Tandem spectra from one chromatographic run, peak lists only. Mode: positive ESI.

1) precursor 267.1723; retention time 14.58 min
154.834,41%
210.927,100%
248.985,2%

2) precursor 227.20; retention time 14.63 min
109.089,3%
110.119,3%
127.005,13%
135.152,3%
149.156,6%
153.107,3%
157.069,6%
158.850,8%
166.912,4%
169.151,5%
169.893,86%
171.050,24%
183.070,6%
184.958,16%
191.066,14%
194.905,38%
195.957,96%
196.992,6%
198.996,3%
208.986,100%
210.265,4%
212.233,5%

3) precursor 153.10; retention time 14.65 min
92.953,3%
94.965,4%
97.003,5%
107.036,10%
110.913,30%
120.909,100%
122.917,2%
125.012,41%
135.014,68%
135.969,30%
137.917,3%
138.822,11%

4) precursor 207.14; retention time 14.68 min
88.896,21%
96.955,4%
110.962,6%
118.973,17%
128.937,9%
131.827,5%
132.922,56%
136.980,31%
144.981,24%
147.020,18%
149.031,25%
150.965,64%
161.036,6%
163.082,6%
164.035,5%
164.952,8%
171.040,5%
174.945,100%
176.945,4%
178.970,8%
188.985,81%
192.024,6%

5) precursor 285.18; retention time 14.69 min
124.920,11%
158.976,4%
160.939,13%
183.051,6%
186.935,25%
191.102,3%
199.072,4%
200.241,7%
200.997,4%
208.936,4%
211.951,4%
222.867,100%
225.162,10%
228.930,18%
239.138,15%
241.281,5%
243.147,12%
249.000,9%
253.107,8%
256.915,12%
267.111,47%
267.950,49%

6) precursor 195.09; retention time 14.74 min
83.071,2%
88.989,30%
96.915,2%
106.942,6%
109.087,8%
109.948,2%
110.856,6%
120.944,6%
124.963,6%
132.912,30%
135.097,12%
137.950,66%
138.937,3%
148.940,16%
149.906,3%
150.856,10%
153.054,6%
159.076,4%
162.808,17%
164.952,3%
167.048,9%
176.980,100%

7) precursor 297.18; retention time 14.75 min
132.977,30%
143.093,5%
164.985,4%
184.913,11%
194.913,6%
199.065,7%
204.160,5%
208.904,8%
212.844,3%
233.981,3%
237.076,8%
239.166,8%
240.972,7%
251.023,17%
252.125,7%
255.061,14%
261.200,9%
265.251,30%
269.224,9%
279.067,100%
280.109,26%
287.748,4%

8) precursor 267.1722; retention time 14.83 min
98.872,32%
137.014,3%
154.807,58%
190.116,4%
206.910,3%
208.149,3%
209.129,5%
210.171,3%
210.925,100%
211.790,3%
220.893,4%
223.122,4%
225.105,9%
231.121,3%
234.921,6%
237.278,2%
249.008,32%

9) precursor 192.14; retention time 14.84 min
97.917,2%
115.958,3%
118.907,15%
156.012,17%
159.851,5%
173.939,100%
174.857,4%

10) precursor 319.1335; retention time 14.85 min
135.965,6%
152.178,12%
214.158,12%
236.134,7%
242.125,12%
246.130,11%
246.863,7%
248.874,6%
256.995,48%
266.203,8%
274.058,40%
275.086,12%
276.120,9%
278.295,13%
283.810,18%
288.043,27%
290.199,9%
292.001,9%
302.111,100%
302.969,52%
311.048,6%
311.815,17%

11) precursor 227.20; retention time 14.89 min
90.906,3%
95.017,3%
108.924,6%
118.956,3%
122.940,6%
143.037,3%
155.038,4%
156.911,12%
158.964,15%
165.073,5%
166.996,4%
169.916,88%
171.112,13%
183.046,5%
185.076,7%
191.137,23%
194.911,25%
195.943,65%
199.007,4%
208.962,100%
209.955,12%
212.136,9%

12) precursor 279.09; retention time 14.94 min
148.821,50%
191.039,2%
200.932,53%
204.136,6%
204.759,100%
219.179,8%
223.061,9%
233.018,3%
236.961,5%
246.840,31%
261.046,26%

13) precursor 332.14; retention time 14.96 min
122.021,19%
189.807,4%
216.212,2%
221.975,2%
240.110,100%
242.119,2%
247.287,4%
248.903,3%
250.083,2%
252.216,4%
254.059,3%
258.171,2%
263.133,4%
269.056,5%
284.163,7%
284.957,2%
286.047,24%
290.093,3%
300.055,5%
314.207,28%
323.242,5%

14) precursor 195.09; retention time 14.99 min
81.025,5%
88.924,26%
94.967,7%
96.935,4%
110.067,6%
110.966,4%
120.980,5%
127.010,4%
132.944,41%
134.991,4%
135.900,3%
136.864,9%
137.984,88%
148.917,12%
150.949,16%
161.805,3%
162.848,20%
165.020,12%
167.148,8%
177.012,100%
178.048,5%
179.926,16%

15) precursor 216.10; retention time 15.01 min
81.981,6%
97.945,7%
105.884,4%
110.063,13%
119.083,3%
122.872,8%
132.874,13%
145.132,26%
155.880,7%
156.931,9%
159.978,9%
169.126,6%
171.017,15%
173.011,100%
174.048,48%
180.131,8%
184.028,6%
187.873,22%
198.065,88%
198.829,41%

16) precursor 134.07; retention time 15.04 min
98.167,5%
100.868,37%
101.933,100%
106.248,40%
115.794,36%
119.934,47%

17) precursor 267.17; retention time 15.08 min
98.898,21%
133.061,13%
143.032,13%
145.055,8%
155.008,18%
161.156,7%
178.951,8%
185.010,6%
188.930,7%
189.897,26%
191.056,6%
195.191,7%
197.019,9%
208.912,15%
211.028,100%
223.059,11%
225.085,20%
230.931,21%
235.105,19%
238.798,12%
249.025,94%
250.783,7%

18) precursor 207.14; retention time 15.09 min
88.943,15%
97.030,5%
110.962,35%
116.931,4%
118.894,7%
123.096,3%
129.129,4%
130.897,4%
133.043,21%
136.900,11%
144.946,18%
147.066,17%
149.059,28%
150.924,31%
161.019,6%
163.115,4%
164.945,10%
174.826,16%
177.078,4%
179.072,21%
189.040,100%
191.946,5%

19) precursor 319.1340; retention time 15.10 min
98.123,9%
110.105,14%
125.885,12%
154.951,12%
175.032,10%
182.208,12%
195.829,18%
216.037,12%
220.113,17%
223.252,23%
235.039,8%
250.034,25%
257.047,74%
262.028,13%
264.085,43%
272.127,11%
273.067,39%
274.318,21%
287.681,28%
288.203,13%
302.182,100%
302.904,35%

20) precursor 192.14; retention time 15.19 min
115.893,2%
119.021,19%
134.974,2%
156.058,14%
159.991,4%
174.001,100%
174.869,2%

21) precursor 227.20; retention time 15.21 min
127.086,8%
143.082,3%
145.102,5%
149.068,4%
157.040,30%
158.903,9%
163.035,5%
166.832,9%
168.968,5%
170.029,85%
171.124,6%
181.070,6%
182.991,4%
184.875,12%
191.014,11%
193.047,6%
194.930,17%
195.926,79%
199.083,8%
209.068,100%
210.244,6%
211.193,3%

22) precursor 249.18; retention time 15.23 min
104.993,6%
135.030,5%
170.811,15%
172.965,5%
183.121,4%
184.872,6%
186.979,10%
189.098,9%
191.108,5%
193.083,2%
200.917,6%
203.175,10%
204.997,10%
206.973,17%
213.115,4%
220.766,11%
231.033,100%

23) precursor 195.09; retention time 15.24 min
69.920,5%
88.923,50%
96.031,3%
97.003,3%
106.964,4%
111.006,6%
133.040,19%
135.060,13%
137.920,100%
138.917,10%
148.945,4%
150.936,7%
163.073,11%
166.882,22%
177.017,99%
180.122,2%

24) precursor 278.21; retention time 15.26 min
131.083,5%
133.150,23%
151.015,44%
172.917,7%
174.034,13%
179.034,19%
185.950,17%
200.789,18%
206.793,18%
207.912,25%
209.807,42%
218.128,28%
220.068,51%
228.157,28%
231.000,11%
232.114,23%
234.000,8%
236.044,100%
249.954,38%
260.123,45%
260.958,22%

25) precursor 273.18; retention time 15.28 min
167.078,4%
199.061,3%
204.819,4%
213.143,3%
214.924,11%
227.053,30%
228.915,4%
241.015,3%
245.173,6%
255.203,100%
257.069,2%
258.080,4%

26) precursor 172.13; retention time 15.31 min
59.966,5%
71.917,2%
73.001,9%
87.917,9%
89.033,24%
90.042,21%
94.917,2%
110.083,2%
112.033,7%
121.871,10%
122.917,2%
125.985,13%
126.865,8%
127.963,62%
130.112,8%
142.102,32%
143.915,8%
154.019,100%
155.046,81%
156.967,4%

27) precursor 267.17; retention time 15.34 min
98.905,19%
134.935,11%
142.000,8%
147.106,9%
148.991,6%
154.908,27%
181.903,5%
189.113,6%
197.015,7%
202.881,6%
205.178,8%
208.954,10%
210.971,38%
220.906,26%
222.834,10%
225.141,31%
231.020,7%
235.118,11%
238.180,8%
239.052,17%
249.036,100%
249.942,12%

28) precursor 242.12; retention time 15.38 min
128.944,11%
135.948,5%
138.083,2%
157.924,11%
178.121,7%
185.949,28%
197.186,8%
198.187,14%
200.092,28%
216.119,10%
223.908,100%

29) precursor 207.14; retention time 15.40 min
88.946,8%
100.935,12%
102.955,9%
107.130,10%
108.960,8%
129.146,31%
131.074,13%
132.048,7%
132.860,65%
136.957,18%
145.030,35%
147.001,65%
151.040,67%
152.871,7%
161.013,30%
163.943,7%
164.851,19%
175.000,4%
177.035,8%
178.876,19%
188.952,100%
192.147,5%

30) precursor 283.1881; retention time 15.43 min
124.852,24%
134.908,4%
144.911,38%
173.141,9%
174.958,11%
186.895,21%
193.064,9%
197.129,9%
210.961,14%
215.127,12%
222.895,100%
225.118,6%
238.947,42%
241.087,69%
242.973,12%
249.020,24%
252.905,13%
255.103,17%
256.852,6%
259.229,21%
267.094,35%
268.257,19%

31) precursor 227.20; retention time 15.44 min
109.002,3%
126.937,3%
141.090,3%
148.869,5%
151.128,5%
154.926,4%
156.964,4%
158.959,12%
163.125,4%
165.047,7%
167.920,3%
168.897,5%
170.067,78%
171.056,5%
181.024,11%
183.978,5%
185.007,15%
190.856,7%
194.999,47%
195.993,60%
208.921,100%
212.173,3%

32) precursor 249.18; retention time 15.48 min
91.121,4%
94.986,5%
104.926,4%
108.947,8%
143.116,5%
150.994,17%
161.076,9%
171.142,9%
172.978,7%
175.023,11%
177.040,3%
184.793,9%
189.065,43%
203.153,21%
205.083,14%
206.216,4%
207.194,14%
213.258,6%
217.118,3%
220.954,11%
223.109,3%
231.120,100%

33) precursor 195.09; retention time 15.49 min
80.920,5%
88.874,89%
109.026,3%
110.883,4%
123.961,5%
133.023,56%
134.993,11%
136.114,3%
137.969,100%
139.131,4%
150.897,9%
153.037,19%
162.803,14%
165.077,3%
175.040,3%
177.077,63%
179.998,8%

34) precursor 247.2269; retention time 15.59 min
106.941,100%
123.969,5%
133.037,5%
168.095,17%
171.049,11%
172.974,16%
182.907,24%
191.242,29%
200.957,10%
205.070,21%
205.953,5%
219.169,20%
230.118,11%
232.206,6%

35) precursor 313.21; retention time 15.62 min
129.060,63%
157.126,20%
162.883,43%
168.853,46%
172.919,48%
174.824,23%
206.812,15%
226.827,21%
249.134,15%
251.002,24%
263.124,20%
267.036,21%
271.134,27%
281.167,56%
294.848,100%

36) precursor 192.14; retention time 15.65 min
97.916,2%
116.088,3%
118.906,20%
134.969,2%
149.048,2%
155.968,10%
164.042,3%
173.988,100%

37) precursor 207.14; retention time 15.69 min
73.000,6%
101.083,6%
103.083,4%
105.000,5%
108.917,5%
119.000,9%
121.083,4%
129.050,13%
133.167,38%
139.066,32%
147.049,30%
149.084,19%
151.087,100%
161.000,4%
164.975,37%
170.917,4%
174.890,12%
175.917,4%
178.937,81%
189.174,56%
190.133,14%

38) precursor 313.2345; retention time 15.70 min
174.974,11%
197.178,9%
198.797,13%
281.016,45%
294.949,100%
296.160,29%
298.922,21%

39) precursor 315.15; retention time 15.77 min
114.845,2%
128.824,12%
153.946,24%
160.910,11%
169.933,67%
171.065,2%
174.864,94%
186.838,4%
197.005,4%
215.144,4%
225.160,12%
254.799,6%
268.990,100%
271.091,6%
279.161,4%
283.066,10%
286.918,10%
297.009,21%

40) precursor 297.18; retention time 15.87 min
102.988,5%
132.920,5%
139.024,4%
156.931,5%
160.888,7%
165.019,4%
183.194,5%
190.989,5%
199.073,8%
205.090,27%
221.069,9%
227.023,69%
233.012,16%
240.972,6%
243.273,4%
251.111,25%
253.169,10%
265.035,7%
275.096,21%
275.733,8%
276.871,4%
279.115,100%

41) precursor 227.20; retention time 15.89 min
112.054,5%
113.026,3%
132.985,3%
142.953,4%
153.131,7%
157.090,9%
158.977,31%
164.960,3%
167.031,10%
169.212,6%
169.905,61%
171.013,29%
182.975,8%
184.071,6%
185.075,19%
191.118,6%
195.044,27%
195.959,65%
197.035,3%
199.106,9%
208.972,100%
209.926,4%

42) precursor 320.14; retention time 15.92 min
125.995,78%
159.963,16%
190.946,11%
195.045,13%
205.818,93%
209.856,12%
227.034,16%
234.959,13%
258.929,31%
260.280,18%
263.901,27%
269.991,26%
273.984,50%
275.292,29%
277.319,51%
277.832,57%
290.798,10%
292.092,21%
298.230,33%
302.066,100%
303.119,74%
305.129,11%

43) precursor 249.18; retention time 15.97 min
121.032,6%
142.982,17%
147.114,8%
150.083,3%
153.067,11%
157.083,3%
160.118,14%
169.946,14%
170.794,6%
172.986,30%
177.878,8%
184.958,16%
188.950,9%
193.167,3%
203.049,8%
206.830,16%
221.101,29%
231.111,100%
233.282,6%
234.244,17%

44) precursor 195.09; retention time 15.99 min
88.992,11%
119.129,2%
132.984,5%
134.844,3%
138.004,100%
153.130,3%
163.019,5%
165.045,6%
167.143,8%
177.036,42%

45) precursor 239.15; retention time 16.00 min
72.083,4%
77.941,14%
88.869,18%
109.083,4%
122.954,14%
129.124,11%
132.959,100%
146.986,97%
153.118,19%
157.167,7%
170.833,4%
176.943,51%
179.112,26%
183.204,12%
185.112,23%
190.917,5%
193.054,12%
196.000,5%
196.892,52%
203.043,12%
211.083,6%
221.200,75%

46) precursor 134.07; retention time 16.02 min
88.028,4%
97.974,12%
101.907,100%
115.907,10%
118.877,3%

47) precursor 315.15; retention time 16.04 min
114.883,3%
153.963,56%
158.864,5%
160.863,20%
169.983,100%
171.078,4%
174.965,3%
201.132,3%
202.951,4%
218.090,7%
224.798,3%
249.203,6%
256.937,9%
269.186,81%
270.966,20%
273.127,3%
279.007,8%
283.087,6%
284.712,4%
296.955,25%
298.141,7%
300.038,4%

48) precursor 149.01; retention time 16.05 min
56.972,3%
57.064,3%
65.983,3%
78.901,3%
84.959,100%
121.028,16%
121.040,9%

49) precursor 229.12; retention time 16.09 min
100.958,6%
104.935,18%
130.904,6%
147.074,8%
151.016,44%
155.155,18%
158.896,18%
169.017,10%
171.220,11%
173.017,27%
175.088,7%
182.936,29%
184.918,6%
187.089,23%
193.015,12%
196.152,8%
197.053,24%
197.787,5%
199.120,11%
201.181,8%
210.935,100%
212.191,9%

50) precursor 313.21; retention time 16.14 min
145.085,14%
154.970,15%
175.096,25%
182.992,15%
204.956,17%
207.147,10%
225.091,13%
226.142,16%
234.920,17%
239.042,21%
247.008,15%
248.946,47%
253.074,10%
254.186,12%
255.251,47%
267.064,51%
269.017,28%
271.210,86%
281.138,20%
295.154,100%
296.085,11%
297.930,29%

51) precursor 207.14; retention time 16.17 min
72.037,4%
83.045,2%
88.932,12%
108.845,4%
111.005,3%
117.038,2%
130.927,8%
132.045,5%
133.062,47%
134.916,4%
144.939,20%
146.976,11%
149.179,7%
150.894,100%
160.988,21%
163.921,2%
164.883,12%
174.936,30%
179.069,3%
188.949,55%
191.987,8%

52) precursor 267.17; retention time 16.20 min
98.901,25%
154.811,19%
179.198,13%
181.992,12%
185.103,11%
189.905,14%
191.072,26%
193.000,10%
197.013,24%
206.959,16%
209.043,15%
211.006,34%
221.079,33%
223.214,11%
224.982,45%
231.184,11%
234.835,30%
235.744,11%
237.062,10%
238.945,12%
248.951,100%
250.269,25%

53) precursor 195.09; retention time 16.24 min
80.930,3%
88.956,38%
93.002,3%
107.037,3%
108.905,3%
110.955,4%
121.040,6%
123.039,3%
132.961,34%
134.938,13%
137.891,100%
138.861,5%
144.893,3%
148.962,10%
151.014,16%
151.976,3%
153.142,5%
162.876,67%
165.025,7%
166.966,6%
177.002,82%
177.991,5%

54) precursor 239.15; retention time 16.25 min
77.999,19%
90.967,19%
105.047,13%
111.012,8%
122.948,9%
132.926,99%
146.998,19%
162.843,18%
165.017,17%
169.001,17%
176.960,8%
182.057,46%
182.974,14%
193.072,50%
195.052,25%
196.977,62%
207.093,53%
209.133,11%
211.165,14%
212.085,8%
221.106,100%
221.959,7%

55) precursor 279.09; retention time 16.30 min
132.992,3%
148.829,38%
151.071,3%
161.088,2%
173.053,12%
177.081,3%
200.925,100%
205.264,2%
223.122,2%
233.128,4%
242.102,2%
246.937,40%
251.091,5%
261.074,21%
264.013,7%

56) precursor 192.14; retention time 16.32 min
116.078,2%
119.016,14%
155.981,12%
159.959,5%
174.020,100%
175.006,4%

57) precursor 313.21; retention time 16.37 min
120.138,7%
129.841,7%
144.873,30%
148.884,13%
176.044,6%
182.931,14%
198.812,8%
201.147,8%
204.869,8%
207.006,20%
224.998,17%
243.144,7%
251.039,15%
253.042,100%
255.031,6%
267.057,37%
268.864,14%
271.101,19%
281.103,79%
285.132,11%
295.039,84%
296.161,10%

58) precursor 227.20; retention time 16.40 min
90.898,5%
95.079,3%
109.045,5%
143.106,3%
149.126,4%
155.014,4%
157.023,11%
158.835,17%
162.923,2%
164.975,3%
167.115,5%
170.004,100%
170.811,30%
180.991,5%
184.047,9%
185.034,28%
194.112,2%
195.022,33%
195.962,72%
199.254,6%
208.987,32%
227.198,3%

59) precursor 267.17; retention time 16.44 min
98.912,16%
115.043,7%
118.971,8%
123.147,5%
154.910,17%
161.034,4%
183.153,7%
185.130,7%
207.128,16%
208.980,10%
210.936,51%
221.019,14%
223.930,12%
225.053,9%
231.109,7%
235.040,11%
236.962,9%
239.156,15%
249.052,100%
249.953,12%
250.874,11%
251.914,9%

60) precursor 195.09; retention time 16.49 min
94.940,3%
106.953,3%
110.855,5%
124.989,3%
127.162,2%
132.994,39%
135.095,7%
137.980,77%
149.035,20%
151.052,10%
152.074,2%
152.845,11%
159.174,2%
165.085,2%
167.072,6%
176.947,100%
178.091,9%
180.073,5%

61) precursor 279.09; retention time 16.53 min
133.028,2%
148.859,41%
172.944,7%
200.899,100%
204.804,58%
219.066,4%
223.176,3%
232.974,5%
243.059,2%
247.056,37%
251.070,5%
261.016,17%

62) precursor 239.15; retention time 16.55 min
78.089,5%
89.014,31%
90.902,17%
95.080,5%
132.968,66%
154.985,12%
165.075,12%
169.076,12%
171.016,6%
177.080,5%
179.174,11%
180.863,6%
182.010,45%
182.879,30%
193.207,17%
195.052,35%
197.030,20%
202.941,17%
206.992,43%
209.117,5%
210.993,27%
221.056,100%

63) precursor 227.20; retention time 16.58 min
90.889,8%
95.996,3%
99.930,5%
145.041,3%
153.060,5%
154.941,4%
158.898,21%
165.071,5%
169.000,4%
169.905,100%
171.026,43%
180.960,7%
183.875,11%
185.093,41%
190.052,5%
194.998,18%
195.916,60%
197.211,2%
198.927,5%
209.040,28%
210.125,3%
212.198,2%

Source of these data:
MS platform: LTQ Orbitrap XL
Study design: Non-target screening of polar organic contaminants in Swiss wastewater effluent using high resolution MS/MS.
Preparation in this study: LC-HRMS/MS on LTQ Orbitrap XL, positive electrospray ionization mode.
Method: positive mode, LTQ Orbitrap XL
Material: wastewater effluent
Data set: Characterising Swiss Wastewater with HR-MS/MS 2014
Repository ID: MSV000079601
